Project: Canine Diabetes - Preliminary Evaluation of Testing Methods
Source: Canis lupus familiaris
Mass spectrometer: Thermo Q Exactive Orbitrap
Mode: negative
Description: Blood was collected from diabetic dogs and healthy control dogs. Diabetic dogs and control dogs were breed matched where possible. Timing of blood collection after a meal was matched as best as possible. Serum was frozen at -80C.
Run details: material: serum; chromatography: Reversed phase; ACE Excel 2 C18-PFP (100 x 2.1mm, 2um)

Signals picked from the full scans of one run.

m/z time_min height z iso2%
127.0402 6.92 7.5e4 - -
205.0729 6.93 4.6e4 - -
176.0386 6.95 4.6e5 1 5
174.0561 6.95 3.5e5 - -
242.0424 6.95 7.3e4 - -
192.0336 6.95 5.9e4 - -
210.0437 6.95 4.6e4 - -
130.0662 6.95 4.5e4 - -
189.0772 6.96 4.9e4 - -
141.0306 6.99 2.7e5 - -
125.0357 6.99 2.0e5 - -
127.0150 6.99 1.2e5 - -
194.0571 6.99 4.1e4 - -
188.9863 7.00 3.2e5 1 5
226.0698 7.00 9.1e4 - -
310.1154 7.03 1.8e5 - -
193.0354 7.03 4.2e4 - -
167.0325 7.05 1.6e5 - -
213.0381 7.05 8.2e4 - -
276.0488 7.07 2.7e5 - -
230.0428 7.07 5.8e4 - -
74.0240 7.09 5.3e4 - -
124.0278 7.09 4.2e4 - -
226.0698 7.10 1.6e5 - -
227.1037 7.10 1.3e5 - -
116.0716 7.10 8.0e4 - -
233.0123 7.12 1.7e5 - -
229.9763 7.12 8.9e4 - -
162.0230 7.12 8.1e4 1 -
109.0407 7.13 1.8e5 1 -
165.0227 7.13 1.5e5 - -
232.9760 7.13 1.1e5 - -
245.1142 7.13 7.4e4 - -
130.0873 7.13 5.3e4 - -
119.0251 7.13 4.3e4 - -
176.0750 7.15 2.5e5 1 -
122.0361 7.15 1.6e5 - -
107.0250 7.15 1.4e5 - -
108.0202 7.15 1.1e5 - -
134.0361 7.15 6.8e4 - -
126.0310 7.15 5.7e4 - -
119.9470 7.15 4.3e4 - -
259.1298 7.16 2.3e5 - -
136.0517 7.16 1.2e5 - -
308.1172 7.16 1.2e5 - -
110.0359 7.16 7.8e4 - -
95.0247 7.16 7.4e4 - -
135.0201 7.16 4.0e4 - -
253.1193 7.17 4.2e5 - -
121.0408 7.17 5.4e4 - -
129.9758 7.17 4.1e4 - -
165.0303 7.17 4.1e4 - -
233.0124 7.19 2.0e5 - -
279.1018 7.19 1.8e5 - -
209.0092 7.19 5.7e4 - -
278.0703 7.21 3.9e4 - -
189.0770 7.22 6.1e4 - -
249.0803 7.22 6.0e4 - -
274.9762 7.23 2.9e5 - -
346.9754 7.23 2.4e5 - -
137.0600 7.23 2.2e5 - -
328.9947 7.23 2.2e5 - -
219.0874 7.23 2.1e5 - -
141.0558 7.23 1.9e5 - -
352.9926 7.23 1.8e5 - -
276.9729 7.23 1.0e5 - -
79.9565 7.23 9.2e4 - -
114.9362 7.23 8.1e4 - -
414.9634 7.23 6.3e4 - -
301.9952 7.23 5.2e4 - -
175.0249 7.23 4.3e4 - -
137.0242 7.23 4.1e4 - -
193.0356 7.23 3.9e4 - -
184.0616 7.23 3.9e4 - -
261.0074 7.25 1.9e5 - -
125.8999 7.25 1.5e5 - -
144.0666 7.25 1.1e5 - -
138.8602 7.25 7.0e4 - -
182.9211 7.25 6.2e4 - -
215.0018 7.25 5.2e4 - -
123.9021 7.26 2.3e5 - -
248.0959 7.26 1.2e5 - -
180.9236 7.26 8.8e4 - -
223.7981 7.26 7.6e4 - -
232.9762 7.26 7.0e4 - -
221.8005 7.26 5.1e4 - -
225.7959 7.26 4.4e4 - -
116.9345 7.26 4.4e4 - -
230.9967 7.28 1.7e5 - -
178.9490 7.28 7.9e4 - -
171.0121 7.28 6.9e4 - -
206.0492 7.28 5.5e4 - -
245.1029 7.30 4.8e4 - -
154.8986 7.30 4.6e4 - -
99.0449 7.32 1.2e5 - -
187.0613 7.32 1.1e5 - -
143.0713 7.32 8.6e4 - -
143.0351 7.32 7.5e4 - -
327.0292 7.32 6.0e4 - -
157.0506 7.33 8.4e4 - -
